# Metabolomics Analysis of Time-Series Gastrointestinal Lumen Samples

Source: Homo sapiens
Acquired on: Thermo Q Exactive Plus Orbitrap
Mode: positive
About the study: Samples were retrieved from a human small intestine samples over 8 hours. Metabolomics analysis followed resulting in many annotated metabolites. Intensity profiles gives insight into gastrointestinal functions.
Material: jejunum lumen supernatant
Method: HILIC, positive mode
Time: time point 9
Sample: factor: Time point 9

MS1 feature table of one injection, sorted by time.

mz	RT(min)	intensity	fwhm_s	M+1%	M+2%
102.1279	1.86	1.3e6	3	-	-
60.0448	1.86	7.8e5	6	-	-
426.1227	1.86	3.9e5	3	-	-
77.0388	1.87	1.5e6	7	7	-
286.1404	1.87	1.3e6	3	14	-
260.1261	1.87	4.3e5	3	-	-
300.2024	1.87	3.7e5	3	-	-
300.1562	1.87	2.5e5	4	-	-
291.0958	1.88	1.3e6	3	12	-
121.0400	1.88	5.5e5	4	-	-
139.0506	1.88	8.0e5	4	10	-
124.0872	1.88	4.1e5	50	-	-
102.1280	1.89	1.3e6	2	-	-
88.1123	1.89	9.0e5	4	-	-
214.1471	1.89	5.9e5	21	-	-
476.3076	1.89	3.0e5	3	14	-
293.1140	1.89	2.5e5	3	-	-
214.0676	1.89	2.1e5	10	-	-
104.0708	1.90	3.7e5	5	-	-
344.2288	1.92	2.1e5	5	-	-
271.0821	1.93	2.4e5	3	-	-
74.0966	1.93	2.1e6	4	-	-
102.1280	1.93	1.3e6	2	-	-
222.0769	1.94	2.4e5	8	-	-
228.2692	1.94	1.9e5	2	-	-
88.1123	1.94	9.0e5	7	-	-
509.2409	1.94	2.2e5	9	30	-
464.1825	1.94	2.2e5	9	36	-
214.0313	1.95	5.6e5	5	12	-
260.1863	1.95	1.9e5	6	-	-
102.1280	1.96	1.3e6	3	-	-
144.9825	1.97	1.7e6	5	5	-
135.1019	1.97	6.2e5	5	10	-
126.0917	1.97	2.9e5	4	-	-
145.0764	1.97	2.7e5	3	-	-
125.1076	1.97	2.0e5	5	-	-
197.1677	1.97	2.0e5	1	-	-
214.0355	1.98	4.8e5	8	-	-
214.1503	1.98	4.7e5	3	-	-
468.1336	1.99	3.3e5	4	29	-
74.0966	2.01	2.1e6	4	-	-
102.1280	2.01	1.3e6	2	-	-
186.2222	2.01	3.8e5	2	-	-
348.3269	2.01	3.6e5	3	22	-
96.0446	2.01	5.4e5	3	-	-
242.2848	2.02	1.9e6	3	15	-
258.2799	2.02	2.8e5	3	-	-
60.0447	2.03	8.4e5	7	-	-
182.0818	2.03	2.0e5	7	-	-
102.1280	2.04	1.2e6	2	-	-
214.0296	2.04	4.5e5	7	-	-
583.2564	2.05	1.2e6	11	37	9
74.0966	2.06	2.0e6	3	-	-
163.1332	2.07	1.0e6	16	-	-
272.2339	2.07	2.9e5	4	-	-
77.0388	2.08	1.6e6	9	8	-
449.0758	2.08	7.8e5	6	19	-
163.0392	2.08	2.4e5	5	-	-
285.1815	2.08	2.0e5	8	-	-
200.0922	2.08	1.9e5	4	-	-
60.0447	2.08	8.2e5	6	-	-
214.0330	2.09	5.0e5	4	-	-
101.0793	2.10	5.6e5	2	-	-
92.0371	2.10	3.4e5	3	-	-
305.1503	2.10	3.9e5	4	19	-
102.1280	2.12	1.3e6	7	-	-
61.0399	2.12	4.9e5	2	-	-
230.2484	2.12	9.2e5	3	16	-
214.0298	2.13	4.5e5	2	-	-
74.0966	2.13	2.0e6	5	-	-
77.0387	2.13	1.6e6	4	9	-
135.1019	2.13	7.0e5	15	-	-
101.0793	2.13	6.1e5	2	-	-
214.1482	2.14	6.1e5	4	-	-
214.0360	2.14	3.9e5	2	-	-
88.1123	2.14	8.9e5	6	-	-
79.0214	2.14	3.5e5	2	-	-
100.0774	2.14	1.9e5	5	-	-
101.0792	2.15	6.0e5	2	-	-
92.0371	2.15	2.5e5	3	-	-
214.1508	2.16	3.7e5	4	-	-
60.0447	2.17	8.0e5	1	-	-
102.1280	2.18	1.3e6	1	-	-
60.0447	2.20	8.4e5	4	-	-
214.0331	2.21	5.9e5	4	-	-
74.0966	2.22	1.9e6	3	-	-
522.0748	2.23	3.5e5	6	-	-
125.0712	2.23	1.9e5	16	-	-
102.1279	2.24	1.3e6	3	-	-
163.1332	2.24	1.1e6	34	-	-
88.1123	2.24	9.1e5	4	-	-
335.1245	2.24	6.7e5	6	-	-
88.1123	2.25	8.1e5	3	-	-
305.1504	2.26	2.8e5	5	22	-
214.0308	2.27	5.5e5	1	-	-
383.4005	2.28	3.6e5	3	-	-
77.0387	2.29	1.5e6	7	8	-
214.1468	2.29	5.9e5	5	-	-
454.3537	2.29	3.5e5	5	29	-
134.0815	2.29	3.2e5	4	-	-
